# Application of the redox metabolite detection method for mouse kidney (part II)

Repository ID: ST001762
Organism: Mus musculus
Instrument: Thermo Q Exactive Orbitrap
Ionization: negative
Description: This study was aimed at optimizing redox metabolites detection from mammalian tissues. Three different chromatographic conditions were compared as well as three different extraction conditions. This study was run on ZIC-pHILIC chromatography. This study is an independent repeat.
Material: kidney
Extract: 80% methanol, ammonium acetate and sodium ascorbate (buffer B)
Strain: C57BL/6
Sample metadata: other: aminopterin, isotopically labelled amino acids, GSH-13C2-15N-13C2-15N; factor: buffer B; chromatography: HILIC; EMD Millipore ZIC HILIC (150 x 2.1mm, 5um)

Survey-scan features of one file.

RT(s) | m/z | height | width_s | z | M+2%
295 | 365.047 | 6.1e4 | 18 | - | -
295 | 509.114 | 5.3e4 | 12 | - | -
295 | 141.056 | 5.0e4 | 39 | - | -
296 | 104.043 | 1.2e5 | 21 | - | -
296 | 463.085 | 1.1e5 | 21 | - | -
296 | 280.042 | 8.0e4 | 6 | 1 | -
296 | 409.145 | 6.1e4 | 12 | - | -
296 | 381.007 | 5.9e4 | 16 | - | -
296 | 188.020 | 5.1e4 | 12 | - | -
296 | 299.020 | 4.9e4 | 15 | - | -
296 | 149.061 | 4.9e4 | 9 | - | -
296 | 188.093 | 4.8e4 | 18 | - | -
298 | 462.083 | 1.7e5 | 18 | - | -
298 | 173.096 | 9.5e4 | 13 | - | -
298 | 245.078 | 9.5e4 | 22 | - | -
298 | 435.089 | 9.4e4 | 16 | - | -
298 | 125.900 | 9.2e4 | 13 | - | -
298 | 321.011 | 6.8e4 | 18 | - | -
298 | 219.044 | 6.7e4 | 13 | - | -
298 | 116.035 | 5.9e4 | 40 | - | -
298 | 459.327 | 5.3e4 | 4 | - | -
298 | 433.028 | 4.7e4 | 4 | - | -
299 | 89.021 | 2.7e5 | 6 | - | -
299 | 137.036 | 1.4e5 | 22 | - | -
299 | 443.108 | 1.1e5 | 15 | - | -
299 | 425.014 | 7.6e4 | 19 | - | -
299 | 153.992 | 5.9e4 | 16 | - | -
299 | 237.025 | 5.1e4 | 9 | - | -
299 | 320.896 | 4.7e4 | 4 | - | -
301 | 328.046 | 1.0e5 | 22 | - | -
301 | 114.020 | 7.2e4 | 7 | - | -
301 | 74.991 | 6.6e4 | 27 | - | -
301 | 294.135 | 5.5e4 | 4 | - | -
302 | 96.977 | 3.9e5 | 27 | - | -
302 | 254.698 | 2.3e5 | 3 | - | -
302 | 254.221 | 8.0e4 | 3 | - | -
302 | 99.045 | 7.8e4 | 9 | - | -
302 | 229.047 | 5.5e4 | 4 | - | -
302 | 222.915 | 5.3e4 | 4 | - | -
302 | 234.158 | 4.8e4 | 4 | - | -
303 | 250.057 | 1.8e5 | 22 | - | -
303 | 221.182 | 5.3e4 | 9 | - | -
304 | 160.062 | 2.7e5 | 25 | - | -
304 | 103.999 | 2.5e5 | 106 | - | -
304 | 373.042 | 2.1e5 | 18 | - | -
304 | 107.934 | 1.4e5 | 64 | - | -
304 | 336.073 | 1.3e5 | 6 | - | -
304 | 250.145 | 1.0e5 | 6 | - | -
304 | 341.080 | 9.4e4 | 9 | - | -
304 | 401.083 | 7.9e4 | 9 | - | -
304 | 238.128 | 7.2e4 | 4 | - | -
304 | 89.019 | 6.6e4 | 9 | - | -
304 | 324.094 | 6.6e4 | 6 | - | -
304 | 423.065 | 6.5e4 | 7 | - | -
304 | 431.587 | 5.4e4 | 4 | 2 | -
304 | 235.953 | 4.9e4 | 4 | - | -
304 | 238.870 | 4.7e4 | 7 | - | -
305 | 221.012 | 1.4e5 | 4 | - | -
305 | 185.020 | 1.0e5 | 9 | - | -
305 | 333.094 | 9.2e4 | 13 | - | -
305 | 113.061 | 8.6e4 | 18 | - | -
305 | 232.925 | 5.3e4 | 6 | - | -
305 | 348.069 | 4.9e4 | 4 | - | -
307 | 141.007 | 1.5e5 | 16 | - | -
307 | 227.071 | 1.0e5 | 7 | - | -
307 | 344.036 | 7.4e4 | 6 | - | -
307 | 251.104 | 7.1e4 | 4 | - | -
307 | 222.002 | 6.8e4 | 6 | - | -
307 | 244.046 | 6.3e4 | 4 | - | -
307 | 262.977 | 5.8e4 | 4 | - | -
307 | 220.936 | 5.4e4 | 7 | - | -
307 | 242.221 | 5.2e4 | 7 | - | -
308 | 379.101 | 2.9e5 | 10 | - | -
308 | 115.021 | 1.2e5 | 16 | - | -
308 | 235.082 | 1.0e5 | 4 | - | -
308 | 324.094 | 9.3e4 | 4 | - | -
308 | 239.201 | 7.1e4 | 4 | - | -
308 | 327.044 | 6.4e4 | 4 | - | -
308 | 255.032 | 5.9e4 | 7 | - | -
308 | 360.889 | 5.4e4 | 4 | - | -
308 | 225.150 | 5.3e4 | 4 | - | -
308 | 221.020 | 5.2e4 | 4 | - | -
310 | 88.004 | 2.3e5 | 36 | - | -
310 | 185.155 | 1.2e5 | 88 | - | -
310 | 245.114 | 9.5e4 | 6 | - | -
310 | 154.947 | 9.0e4 | 12 | - | -
310 | 96.009 | 8.7e4 | 22 | - | -
310 | 197.987 | 7.9e4 | 6 | - | -
310 | 138.942 | 7.6e4 | 9 | - | -
310 | 228.932 | 7.1e4 | 6 | - | -
310 | 223.028 | 6.7e4 | 10 | - | -
310 | 235.953 | 6.7e4 | 4 | - | -
310 | 331.008 | 6.4e4 | 4 | - | -
310 | 366.963 | 5.8e4 | 6 | - | -
310 | 250.153 | 5.3e4 | 4 | - | -
310 | 265.164 | 5.3e4 | 4 | - | -
311 | 212.980 | 1.6e5 | 10 | - | -
311 | 137.036 | 9.7e4 | 6 | - | -
311 | 223.134 | 9.5e4 | 4 | - | -
311 | 96.985 | 8.5e4 | 9 | - | -
311 | 238.128 | 7.6e4 | 4 | - | -
311 | 312.172 | 7.2e4 | 4 | - | -
311 | 236.004 | 6.8e4 | 4 | - | -
311 | 234.150 | 6.0e4 | 6 | - | -
311 | 244.986 | 5.9e4 | 4 | - | -
311 | 294.993 | 4.9e4 | 4 | - | -
312 | 401.048 | 1.2e5 | 17 | - | -
312 | 89.030 | 2.7e5 | 12 | - | -
312 | 258.921 | 1.7e5 | 16 | - | -
312 | 117.056 | 8.8e4 | 7 | - | -
312 | 227.071 | 7.3e4 | 4 | - | -
312 | 222.002 | 5.9e4 | 6 | - | -
312 | 239.202 | 5.8e4 | 7 | - | -
314 | 315.034 | 3.5e5 | 10 | - | -
314 | 360.072 | 2.1e5 | 21 | 1 | -
314 | 373.986 | 1.8e5 | 16 | - | -
314 | 136.028 | 1.7e5 | 24 | - | -
314 | 269.125 | 7.0e4 | 4 | - | -
314 | 262.977 | 6.6e4 | 4 | - | -
314 | 221.119 | 6.0e4 | 4 | - | -
314 | 336.058 | 5.7e4 | 6 | - | -
314 | 221.155 | 5.2e4 | 4 | - | -
314 | 288.953 | 5.1e4 | 4 | - | -
314 | 340.204 | 4.7e4 | 4 | - | -
315 | 197.006 | 4.1e5 | 25 | - | -
315 | 288.986 | 2.5e5 | 18 | - | -
315 | 202.024 | 2.0e5 | 19 | - | -
315 | 189.058 | 1.9e5 | 15 | - | -
315 | 284.998 | 1.5e5 | 15 | - | -
315 | 99.009 | 1.0e5 | 13 | - | -
315 | 278.951 | 9.2e4 | 4 | - | -
315 | 234.158 | 8.8e4 | 4 | - | -
315 | 374.037 | 7.1e4 | 4 | - | -
315 | 392.048 | 7.0e4 | 6 | - | -
315 | 224.083 | 6.1e4 | 4 | - | -
315 | 358.881 | 5.6e4 | 4 | - | -
315 | 236.005 | 5.6e4 | 4 | - | -
315 | 223.134 | 4.6e4 | 4 | - | -
315 | 247.170 | 4.6e4 | 4 | - | -
317 | 309.026 | 6.8e4 | 7 | - | -
317 | 188.045 | 3.0e5 | 18 | - | -
317 | 171.066 | 1.7e5 | 9 | - | -
317 | 223.964 | 1.7e5 | 3 | - | -
317 | 137.036 | 1.3e5 | 6 | - | -
317 | 157.034 | 1.3e5 | 7 | - | -
317 | 276.932 | 1.2e5 | 4 | - | -
317 | 250.145 | 1.0e5 | 4 | - | -
317 | 245.114 | 9.4e4 | 6 | - | -
317 | 336.899 | 9.0e4 | 4 | - | -
317 | 343.566 | 8.5e4 | 10 | - | -
317 | 163.062 | 8.1e4 | 6 | - | -
317 | 225.962 | 6.8e4 | 8 | - | -
317 | 238.128 | 6.6e4 | 6 | - | -
317 | 230.981 | 6.6e4 | 7 | - | -
317 | 254.221 | 6.5e4 | 6 | - | -
317 | 332.992 | 5.8e4 | 6 | - | -
317 | 309.174 | 5.8e4 | 6 | - | -
317 | 286.001 | 5.3e4 | 4 | - | -
318 | 71.014 | 2.6e5 | 33 | - | -
318 | 270.975 | 1.5e5 | 3 | - | -
318 | 358.041 | 1.5e5 | 15 | - | -
318 | 301.057 | 1.4e5 | 16 | - | -
318 | 337.016 | 1.3e5 | 19 | 1 | -
318 | 162.023 | 1.2e5 | 22 | - | -
318 | 687.148 | 1.2e5 | 26 | - | -
318 | 145.051 | 1.2e5 | 156 | - | -
318 | 235.082 | 1.1e5 | 6 | - | -
318 | 287.990 | 8.9e4 | 6 | - | -
318 | 221.012 | 8.6e4 | 4 | - | -
318 | 253.119 | 8.1e4 | 4 | - | -
318 | 312.172 | 6.8e4 | 11 | - | -
318 | 294.135 | 5.9e4 | 4 | - | -
318 | 352.990 | 5.9e4 | 7 | - | -
320 | 161.009 | 1.4e5 | 30 | - | -
320 | 146.046 | 1.3e5 | 25 | - | -
320 | 236.998 | 1.0e5 | 18 | - | -
320 | 135.045 | 8.4e4 | 94 | - | -
320 | 302.970 | 8.2e4 | 14 | - | -
320 | 267.233 | 8.1e4 | 4 | - | -
320 | 377.008 | 7.3e4 | 4 | - | -
320 | 249.171 | 6.6e4 | 4 | - | -
320 | 221.155 | 5.8e4 | 4 | - | -
320 | 236.005 | 4.9e4 | 4 | - | -
321 | 212.980 | 1.3e5 | 4 | - | -
321 | 387.078 | 7.9e4 | 12 | - | -
321 | 220.936 | 7.8e4 | 4 | - | -
321 | 344.035 | 6.4e4 | 4 | - | -
321 | 257.924 | 6.0e4 | 4 | - | -
321 | 240.871 | 5.8e4 | 4 | - | -
321 | 688.147 | 4.8e4 | 13 | - | -
323 | 96.985 | 1.2e5 | 9 | - | -
323 | 158.017 | 1.2e5 | 6 | - | -
323 | 113.061 | 8.7e4 | 49 | - | -
323 | 399.237 | 6.6e4 | 4 | - | -
324 | 291.089 | 7.7e4 | 5 | - | -
324 | 207.139 | 5.7e4 | 6 | - | -
324 | 221.118 | 4.8e4 | 6 | - | -
326 | 146.966 | 1.7e5 | 19 | - | -
326 | 250.153 | 5.5e4 | 3 | - | -
326 | 111.045 | 4.8e4 | 18 | - | -
327 | 96.977 | 3.0e5 | 12 | - | -
327 | 228.932 | 1.3e5 | 18 | - | -
327 | 107.050 | 6.7e4 | 13 | - | -
327 | 125.024 | 6.2e4 | 21 | - | -
327 | 199.000 | 5.5e4 | 13 | - | -
327 | 154.015 | 4.8e4 | 9 | - | -
329 | 235.954 | 1.0e5 | 16 | - | -
329 | 375.023 | 8.3e4 | 18 | - | -
329 | 195.049 | 7.5e4 | 7 | - | -
329 | 228.205 | 7.4e4 | 30 | - | -
329 | 127.040 | 7.4e4 | 28 | - | -
329 | 184.961 | 7.2e4 | 59 | - | -
329 | 182.989 | 5.3e4 | 7 | - | -
330 | 152.002 | 4.3e5 | 21 | - | -
330 | 122.968 | 3.2e5 | 166 | - | -
330 | 113.024 | 2.0e5 | 24 | - | -
330 | 269.125 | 1.4e5 | 21 | 1 | -
330 | 300.036 | 1.1e5 | 19 | - | -
330 | 221.155 | 4.9e4 | 13 | - | -
330 | 349.081 | 4.7e4 | 9 | - | -
332 | 387.151 | 1.5e5 | 15 | - | -
332 | 193.063 | 1.1e5 | 18 | - | -
332 | 255.046 | 6.9e4 | 13 | - | -
332 | 256.067 | 6.5e4 | 12 | - | -
332 | 347.062 | 6.1e4 | 25 | - | -
332 | 174.023 | 6.1e4 | 12 | - | -
332 | 184.968 | 5.9e4 | 10 | - | -
332 | 162.960 | 5.9e4 | 9 | - | -
332 | 244.906 | 5.6e4 | 12 | - | -
333 | 116.035 | 3.0e5 | 12 | - | -
333 | 188.939 | 2.3e5 | 22 | - | -
333 | 215.054 | 1.7e5 | 18 | - | -
333 | 254.096 | 1.6e5 | 14 | - | -
333 | 112.986 | 1.3e5 | 53 | - | -
333 | 116.080 | 6.0e4 | 15 | - | -
333 | 395.137 | 5.1e4 | 12 | - | -
333 | 271.049 | 4.7e4 | 9 | - | -
335 | 155.002 | 2.9e5 | 21 | - | -
335 | 204.913 | 1.1e5 | 18 | - | -
335 | 324.167 | 9.2e4 | 14 | - | -
335 | 117.056 | 8.0e4 | 65 | - | -
335 | 227.104 | 7.8e4 | 7 | - | -
335 | 235.039 | 7.7e4 | 9 | - | -
335 | 173.957 | 6.1e4 | 25 | - | -
335 | 187.061 | 5.7e4 | 24 | - | -
335 | 334.045 | 5.4e4 | 18 | - | -
335 | 100.961 | 5.2e4 | 9 | - | -
335 | 231.045 | 5.0e4 | 11 | - | -
335 | 240.871 | 5.0e4 | 9 | - | -
336 | 253.038 | 1.9e5 | 15 | - | -
336 | 229.048 | 1.7e5 | 11 | - | -
336 | 206.950 | 9.1e4 | 21 | - | -
336 | 86.000 | 9.0e4 | 103 | - | -
336 | 72.993 | 8.6e4 | 36 | - | -
336 | 298.914 | 7.8e4 | 21 | - | -
336 | 142.087 | 6.0e4 | 12 | - | -
336 | 169.123 | 5.6e4 | 39 | - | -
336 | 153.992 | 5.2e4 | 16 | - | -
336 | 225.186 | 4.9e4 | 4 | - | -
338 | 101.024 | 3.2e5 | 30 | - | -
338 | 203.020 | 1.6e5 | 22 | - | -
338 | 354.141 | 1.4e5 | 12 | 1 | -
338 | 142.999 | 1.1e5 | 7 | - | -
338 | 138.020 | 1.1e5 | 150 | - | -
338 | 182.989 | 7.5e4 | 16 | - | -
338 | 319.028 | 7.3e4 | 9 | - | -
338 | 231.099 | 6.6e4 | 15 | - | -
338 | 150.002 | 6.1e4 | 16 | - | -
338 | 170.997 | 5.3e4 | 19 | - | -
338 | 315.056 | 5.2e4 | 20 | - | -
339 | 233.030 | 2.2e5 | 19 | 1 | -
339 | 154.947 | 9.8e4 | 34 | - | -
339 | 223.134 | 5.7e4 | 6 | - | -
339 | 172.143 | 5.0e4 | 15 | - | -
341 | 96.977 | 2.7e5 | 10 | - | -
341 | 99.009 | 1.2e5 | 18 | - | -
341 | 334.027 | 1.1e5 | 17 | - | -
341 | 257.089 | 7.6e4 | 18 | - | -
341 | 147.947 | 7.0e4 | 21 | - | -
341 | 230.115 | 6.4e4 | 15 | - | -
342 | 116.035 | 4.3e5 | 12 | - | -
342 | 196.073 | 1.5e5 | 18 | - | -
342 | 83.014 | 5.9e4 | 21 | - | -
342 | 196.867 | 5.6e4 | 10 | - | -
342 | 232.046 | 5.4e4 | 15 | - | -
342 | 283.057 | 4.9e4 | 9 | - | -
343 | 260.041 | 9.0e4 | 12 | - | -
344 | 176.039 | 1.2e5 | 40 | - | -
344 | 322.115 | 1.0e5 | 15 | 1 | -
344 | 146.028 | 9.6e4 | 16 | - | -
344 | 74.025 | 7.8e4 | 21 | - | -
344 | 99.045 | 6.6e4 | 13 | - | -
344 | 149.045 | 5.8e4 | 15 | - | -
344 | 186.041 | 5.7e4 | 30 | - | -
344 | 243.062 | 5.6e4 | 6 | - | -
344 | 243.014 | 5.0e4 | 21 | - | -
344 | 126.905 | 4.8e4 | 19 | - | -
344 | 213.013 | 4.6e4 | 10 | - | -
345 | 122.033 | 6.0e4 | 38 | - | -
345 | 134.048 | 5.7e4 | 49 | - | -
345 | 345.022 | 4.9e4 | 13 | - | -
345 | 124.040 | 4.7e4 | 18 | - | -
346 | 395.020 | 6.1e4 | 22 | - | -
347 | 142.051 | 2.6e5 | 18 | - | -
347 | 155.010 | 2.5e5 | 18 | - | -
347 | 139.999 | 2.4e5 | 16 | - | -
347 | 150.017 | 2.1e5 | 22 | - | -
347 | 217.083 | 2.1e5 | 18 | - | -
347 | 190.010 | 9.3e4 | 19 | - | -
347 | 294.993 | 8.0e4 | 13 | - | -
347 | 262.058 | 6.7e4 | 12 | - | -
347 | 372.105 | 6.6e4 | 9 | - | -
347 | 166.023 | 6.5e4 | 100 | - | -
347 | 199.098 | 6.2e4 | 13 | - | -
347 | 207.139 | 5.7e4 | 41 | - | -
347 | 154.015 | 4.8e4 | 16 | - | -
347 | 234.158 | 4.7e4 | 8 | - | -
348 | 142.999 | 3.0e5 | 7 | - | -
348 | 329.048 | 2.3e5 | 17 | 1 | -
348 | 330.069 | 1.6e5 | 16 | - | -
348 | 197.987 | 9.1e4 | 41 | - | -
348 | 348.092 | 8.8e4 | 10 | - | -
348 | 307.066 | 6.4e4 | 11 | - | -
348 | 163.113 | 6.1e4 | 36 | - | -
348 | 131.071 | 5.9e4 | 16 | - | -
348 | 74.994 | 5.8e4 | 34 | - | -
348 | 794.560 | 5.7e4 | 22 | - | -
348 | 244.985 | 5.0e4 | 9 | - | -
348 | 279.060 | 4.7e4 | 7 | - | -
350 | 396.117 | 2.0e5 | 14 | - | -
350 | 302.001 | 1.9e5 | 15 | 1 | -
350 | 418.098 | 8.8e4 | 11 | - | -
350 | 125.900 | 7.8e4 | 22 | - | -
350 | 187.098 | 7.2e4 | 18 | - | -
350 | 213.040 | 6.1e4 | 15 | - | -
350 | 579.119 | 5.9e4 | 16 | 1 | -
350 | 440.080 | 5.5e4 | 6 | - | -
350 | 183.103 | 5.5e4 | 33 | - | -
350 | 170.082 | 5.5e4 | 22 | - | -
350 | 169.992 | 5.5e4 | 31 | - | -
350 | 146.025 | 5.4e4 | 28 | - | -
350 | 179.989 | 5.0e4 | 13 | - | -
350 | 192.023 | 4.6e4 | 18 | - | -
351 | 224.083 | 8.3e4 | 11 | - | -
351 | 250.057 | 6.9e4 | 18 | - | -
351 | 135.036 | 6.8e4 | 9 | - | -
351 | 319.079 | 6.4e4 | 14 | - | -
351 | 129.032 | 6.0e4 | 16 | - | -
351 | 282.111 | 5.7e4 | 8 | - | -
351 | 492.171 | 5.6e4 | 13 | - | -
351 | 78.959 | 5.5e4 | 15 | - | -
353 | 202.109 | 1.4e5 | 21 | - | -
353 | 470.190 | 1.3e5 | 14 | 1 | -
353 | 290.059 | 1.0e5 | 18 | 1 | -
353 | 305.029 | 9.8e4 | 17 | - | -
353 | 147.066 | 9.7e4 | 19 | - | -
353 | 352.089 | 8.8e4 | 15 | 1 | -
353 | 118.041 | 8.0e4 | 150 | - | -
353 | 184.098 | 7.6e4 | 18 | - | -
353 | 98.025 | 7.2e4 | 55 | - | -
353 | 379.071 | 6.5e4 | 9 | - | -
353 | 346.056 | 4.6e4 | 4 | - | -
354 | 321.066 | 1.1e5 | 13 | 1 | -
354 | 142.999 | 4.1e5 | 6 | - | -
354 | 96.977 | 3.4e5 | 13 | - | -
354 | 268.070 | 1.3e5 | 22 | - | -
354 | 277.050 | 1.2e5 | 22 | - | -
354 | 155.108 | 1.2e5 | 25 | - | -
354 | 160.098 | 9.1e4 | 19 | - | -
354 | 344.036 | 8.8e4 | 5 | - | -
354 | 264.109 | 6.2e4 | 19 | - | -
354 | 114.020 | 5.8e4 | 40 | - | -
354 | 149.995 | 5.4e4 | 39 | - | -
354 | 334.078 | 4.6e4 | 18 | - | -
355 | 535.154 | 3.0e5 | 15 | 1 | -
355 | 557.138 | 1.5e5 | 16 | 1 | -
355 | 283.068 | 1.2e5 | 15 | 1 | -
355 | 137.024 | 1.2e5 | 27 | - | -
355 | 213.143 | 5.9e4 | 18 | - | -
355 | 221.182 | 4.9e4 | 4 | - | -
355 | 92.025 | 4.8e4 | 9 | - | -
357 | 351.057 | 2.5e5 | 21 | 1 | -
357 | 207.051 | 1.6e5 | 19 | - | -
357 | 136.028 | 1.5e5 | 21 | - | -
357 | 161.009 | 1.5e5 | 52 | - | -
357 | 217.119 | 1.0e5 | 21 | - | -
357 | 139.051 | 8.9e4 | 19 | - | -
357 | 158.119 | 7.5e4 | 19 | - | -
357 | 100.053 | 6.9e4 | 21 | - | -
357 | 157.051 | 6.0e4 | 28 | - | -
357 | 173.540 | 5.4e4 | 9 | - | -
357 | 86.025 | 4.6e4 | 9 | - | -
358 | 270.081 | 2.9e5 | 21 | 1 | -
358 | 358.093 | 2.5e5 | 19 | 1 | -
358 | 173.082 | 5.6e4 | 34 | - | -
360 | 201.113 | 2.6e5 | 22 | - | -
360 | 406.135 | 2.0e5 | 15 | - | -
360 | 99.009 | 1.7e5 | 15 | - | -
360 | 114.936 | 1.6e5 | 64 | - | -
360 | 412.056 | 1.3e5 | 23 | - | -
